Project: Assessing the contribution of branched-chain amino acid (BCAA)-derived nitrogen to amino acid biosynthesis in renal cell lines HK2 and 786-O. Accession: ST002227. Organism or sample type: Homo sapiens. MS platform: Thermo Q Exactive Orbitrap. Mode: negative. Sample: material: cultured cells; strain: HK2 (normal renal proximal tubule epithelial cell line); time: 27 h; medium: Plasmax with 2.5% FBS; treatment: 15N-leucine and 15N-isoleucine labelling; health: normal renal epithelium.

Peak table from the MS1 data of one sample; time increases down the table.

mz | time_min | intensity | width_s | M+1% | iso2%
231.023 | 4.24 | 5.2e5 | 28 | - | -
147.042 | 4.24 | 1.8e5 | 29 | - | -
187.072 | 4.24 | 1.1e5 | 30 | - | -
320.010 | 4.26 | 3.9e5 | 29 | - | -
129.032 | 4.26 | 1.7e5 | 14 | - | -
124.991 | 4.26 | 1.7e5 | 22 | - | -
202.108 | 4.26 | 9.3e4 | 18 | - | -
160.097 | 4.26 | 9.0e4 | 17 | - | -
264.108 | 4.26 | 7.1e4 | 17 | - | -
98.024 | 4.28 | 4.0e5 | 51 | - | -
168.027 | 4.28 | 1.4e5 | 29 | - | -
348.090 | 4.28 | 8.6e4 | 17 | - | -
146.039 | 4.28 | 7.6e4 | 27 | - | -
146.040 | 4.28 | 6.6e4 | 15 | - | -
94.977 | 4.28 | 5.4e4 | 27 | - | -
189.040 | 4.31 | 1.2e5 | 22 | - | -
315.080 | 4.31 | 8.7e4 | 19 | - | -
125.900 | 4.33 | 2.3e5 | 7 | - | -
160.061 | 4.33 | 2.0e5 | 20 | - | -
104.035 | 4.33 | 1.4e5 | 28 | - | -
158.118 | 4.33 | 7.0e4 | 18 | - | -
138.019 | 4.35 | 6.5e5 | 11 | - | -
116.071 | 4.35 | 3.6e5 | 9 | - | -
144.975 | 4.35 | 2.9e5 | 67 | - | -
334.026 | 4.35 | 1.0e5 | 17 | - | -
165.076 | 4.35 | 5.5e4 | 15 | - | -
123.902 | 4.37 | 8.6e5 | 23 | - | -
192.033 | 4.37 | 1.1e5 | 28 | - | -
102.056 | 4.39 | 2.2e5 | 91 | - | -
94.038 | 4.41 | 1.6e5 | 189 | - | -
219.184 | 4.41 | 9.0e4 | 77 | - | -
109.052 | 4.41 | 5.7e4 | 96 | - | -
170.996 | 4.43 | 5.1e5 | 31 | - | -
154.947 | 4.45 | 8.0e5 | 32 | - | -
178.071 | 4.45 | 6.7e5 | 18 | 7 | -
76.970 | 4.45 | 2.6e5 | 9 | - | -
125.900 | 4.45 | 2.5e5 | 11 | - | -
206.046 | 4.45 | 7.5e4 | 189 | - | -
116.071 | 4.47 | 5.0e5 | 8 | 8 | -
96.984 | 4.47 | 6.8e4 | 205 | - | -
411.088 | 4.47 | 6.7e4 | 63 | - | -
147.030 | 4.47 | 6.3e4 | 51 | - | -
311.168 | 4.47 | 5.7e4 | 87 | - | -
169.098 | 4.50 | 3.9e5 | 98 | 10 | -
304.052 | 4.50 | 3.4e5 | 34 | - | -
305.048 | 4.50 | 2.7e5 | 34 | - | -
247.165 | 4.52 | 5.5e4 | 13 | - | -
171.076 | 4.54 | 1.4e5 | 41 | - | -
219.163 | 4.54 | 8.5e4 | 13 | - | -
203.067 | 4.54 | 7.4e4 | 27 | - | -
306.048 | 4.54 | 6.3e4 | 17 | - | -
411.981 | 4.54 | 5.7e4 | 22 | - | -
95.980 | 4.56 | 3.5e5 | 8 | - | -
121.029 | 4.58 | 7.3e5 | 10 | - | -
138.019 | 4.58 | 6.3e5 | 30 | - | -
173.957 | 4.58 | 4.2e5 | 117 | 16 | -
102.056 | 4.58 | 2.0e5 | 28 | - | -
80.917 | 4.58 | 1.7e5 | 100 | - | -
164.035 | 4.58 | 1.7e5 | 112 | - | -
170.079 | 4.58 | 1.2e5 | 38 | - | -
176.056 | 4.58 | 9.5e4 | 28 | - | -
154.947 | 4.60 | 7.7e5 | 10 | - | -
105.936 | 4.60 | 6.0e5 | 12 | - | -
125.900 | 4.60 | 2.6e5 | 45 | - | -
214.070 | 4.60 | 1.1e5 | 54 | - | -
183.015 | 4.60 | 1.1e5 | 84 | - | -
174.954 | 4.63 | 2.7e5 | 118 | - | -
76.970 | 4.65 | 2.4e5 | 14 | - | -
78.919 | 4.67 | 1.3e5 | 133 | - | -
301.119 | 4.69 | 7.0e4 | 16 | - | -
116.959 | 4.69 | 6.8e4 | 196 | - | -
302.116 | 4.69 | 5.7e4 | 14 | - | -
121.029 | 4.71 | 7.0e5 | 20 | - | -
150.039 | 4.71 | 6.8e4 | 17 | - | -
319.076 | 4.71 | 6.6e4 | 14 | - | -
94.993 | 4.71 | 5.5e4 | 9 | - | -
322.008 | 4.76 | 2.3e5 | 20 | 11 | -
188.035 | 4.76 | 1.5e5 | 18 | - | -
233.021 | 4.76 | 1.1e5 | 18 | - | -
232.025 | 4.76 | 8.9e4 | 18 | - | -
292.891 | 4.76 | 7.3e4 | 68 | - | -
120.045 | 4.76 | 5.6e4 | 203 | - | -
76.970 | 4.78 | 2.3e5 | 5 | - | -
121.050 | 4.80 | 1.2e5 | 16 | - | -
325.183 | 4.82 | 5.5e4 | 142 | - | -
113.035 | 4.86 | 6.5e4 | 36 | - | -
259.075 | 4.89 | 5.6e4 | 41 | - | -
157.025 | 4.91 | 8.2e4 | 34 | - | -
100.040 | 4.91 | 6.8e4 | 87 | - | -
105.936 | 4.95 | 6.0e5 | 18 | - | -
95.980 | 4.95 | 3.2e5 | 6 | - | -
92.021 | 4.97 | 7.4e4 | 219 | - | -
180.066 | 4.97 | 6.5e4 | 176 | - | -
283.077 | 4.99 | 2.2e5 | 37 | - | -
203.071 | 4.99 | 6.6e4 | 11 | - | -
151.025 | 5.01 | 6.6e5 | 25 | 6 | -
138.019 | 5.04 | 6.6e5 | 17 | - | -
219.163 | 5.04 | 8.2e4 | 53 | - | -
129.092 | 5.06 | 4.9e5 | 111 | - | -
436.992 | 5.06 | 1.5e5 | 26 | 15 | -
204.079 | 5.06 | 7.3e4 | 20 | - | -
215.022 | 5.06 | 5.9e4 | 23 | - | -
285.093 | 5.06 | 5.4e4 | 15 | - | -
76.970 | 5.08 | 2.4e5 | 22 | - | -
331.028 | 5.08 | 2.2e5 | 24 | - | -
429.153 | 5.08 | 1.4e5 | 15 | 29 | -
377.047 | 5.08 | 1.3e5 | 22 | 23 | -
473.117 | 5.08 | 9.3e4 | 14 | - | -
451.135 | 5.08 | 8.6e4 | 17 | - | -
155.946 | 5.08 | 8.6e4 | 109 | - | -
222.097 | 5.08 | 7.3e4 | 19 | - | -
301.071 | 5.08 | 7.1e4 | 187 | - | -
513.109 | 5.08 | 6.4e4 | 18 | - | -
225.064 | 5.10 | 8.0e5 | 22 | 12 | -
154.947 | 5.10 | 7.9e5 | 61 | - | -
105.936 | 5.10 | 6.3e5 | 29 | - | -
265.056 | 5.10 | 2.7e5 | 23 | 14 | -
288.059 | 5.10 | 1.9e5 | 22 | - | -
371.020 | 5.10 | 1.7e5 | 24 | - | -
116.050 | 5.10 | 1.2e5 | 19 | - | -
579.081 | 5.12 | 6.8e4 | 18 | - | -
205.831 | 5.14 | 1.9e5 | 171 | - | -
207.829 | 5.14 | 7.5e4 | 173 | - | -
94.993 | 5.14 | 5.8e4 | 19 | - | -
152.995 | 5.14 | 5.4e4 | 39 | - | -
180.033 | 5.21 | 1.2e5 | 26 | - | -
76.970 | 5.23 | 2.2e5 | 5 | - | -
234.921 | 5.23 | 1.1e5 | 85 | - | -
476.984 | 5.23 | 8.3e4 | 28 | - | -
542.956 | 5.23 | 5.7e4 | 31 | - | -
125.900 | 5.25 | 2.0e5 | 26 | - | -
121.029 | 5.27 | 7.0e5 | 32 | - | -
138.019 | 5.27 | 6.3e5 | 12 | - | -
78.919 | 5.27 | 1.4e5 | 27 | - | -
107.934 | 5.31 | 2.6e5 | 27 | - | -
105.019 | 5.31 | 1.8e5 | 37 | - | -
140.919 | 5.34 | 1.5e5 | 91 | - | -
168.049 | 5.36 | 8.3e4 | 198 | - | -
95.980 | 5.38 | 3.3e5 | 13 | - | -
144.975 | 5.38 | 2.5e5 | 13 | - | -
101.980 | 5.38 | 5.8e4 | 28 | - | -
117.068 | 5.40 | 1.8e5 | 9 | - | -
142.917 | 5.42 | 3.0e5 | 10 | - | -
310.901 | 5.42 | 1.3e5 | 63 | - | -
167.851 | 5.44 | 6.6e5 | 11 | - | -
116.071 | 5.44 | 3.5e5 | 6 | - | -
76.970 | 5.44 | 2.4e5 | 13 | - | -
160.849 | 5.44 | 9.3e4 | 26 | - | -
146.082 | 5.44 | 6.4e4 | 23 | - | -
80.917 | 5.48 | 6.8e5 | 10 | - | -
124.121 | 5.48 | 4.2e5 | 5 | - | -
243.061 | 5.48 | 1.8e5 | 15 | 11 | -
226.760 | 5.48 | 8.3e4 | 24 | - | -
94.992 | 5.48 | 5.5e4 | 7 | - | -
135.029 | 5.51 | 3.5e5 | 7 | - | -
76.970 | 5.51 | 2.4e5 | 12 | - | -
158.851 | 5.51 | 6.6e4 | 31 | - | -
138.019 | 5.53 | 6.2e5 | 13 | - | -
224.762 | 5.53 | 3.5e5 | 23 | - | -
334.895 | 5.53 | 2.0e5 | 37 | - | -
400.867 | 5.53 | 1.1e5 | 35 | - | -
251.779 | 5.53 | 1.1e5 | 17 | - | -
249.781 | 5.55 | 1.8e5 | 20 | - | -
219.164 | 5.55 | 8.0e4 | 12 | - | -
121.065 | 5.55 | 5.5e4 | 202 | - | -
331.860 | 5.55 | 5.5e4 | 29 | - | -
140.919 | 5.57 | 5.0e5 | 13 | - | -
222.764 | 5.57 | 4.7e5 | 23 | - | -
117.068 | 5.57 | 2.4e5 | 10 | - | -
260.779 | 5.57 | 1.3e5 | 15 | - | -
247.783 | 5.57 | 9.3e4 | 23 | - | -
256.878 | 5.57 | 5.7e4 | 39 | - | -
167.851 | 5.59 | 8.6e5 | 13 | - | -
78.919 | 5.59 | 7.4e5 | 14 | - | -
302.006 | 5.59 | 2.4e5 | 26 | 10 | -
220.766 | 5.59 | 2.2e5 | 23 | - | -
258.781 | 5.59 | 2.1e5 | 18 | - | -
98.024 | 5.59 | 1.7e5 | 24 | - | -
258.981 | 5.59 | 1.1e5 | 14 | - | -
256.783 | 5.59 | 1.1e5 | 18 | - | -
260.979 | 5.59 | 1.0e5 | 17 | - | -
171.847 | 5.61 | 3.9e5 | 20 | - | -
330.860 | 5.61 | 3.7e5 | 37 | - | -
255.881 | 5.63 | 1.0e5 | 37 | - | -
332.858 | 5.66 | 4.0e5 | 37 | 17 | -
300.008 | 5.66 | 2.1e5 | 26 | - | -
253.883 | 5.66 | 8.7e4 | 34 | - | -
267.747 | 5.66 | 7.5e4 | 13 | - | -
156.063 | 5.66 | 6.0e4 | 15 | - | -
313.003 | 5.66 | 5.8e4 | 15 | - | -
85.029 | 5.68 | 2.0e5 | 85 | - | -
182.824 | 5.68 | 1.8e5 | 21 | - | -
266.740 | 5.68 | 5.8e4 | 38 | - | -
269.745 | 5.68 | 5.7e4 | 15 | 34 | -
142.917 | 5.70 | 5.8e5 | 17 | - | -
214.832 | 5.70 | 3.5e5 | 15 | - | -
180.826 | 5.70 | 9.3e4 | 18 | - | -
290.036 | 5.70 | 8.9e4 | 17 | - | -
220.007 | 5.70 | 7.7e4 | 20 | - | -
315.001 | 5.70 | 5.7e4 | 14 | - | -
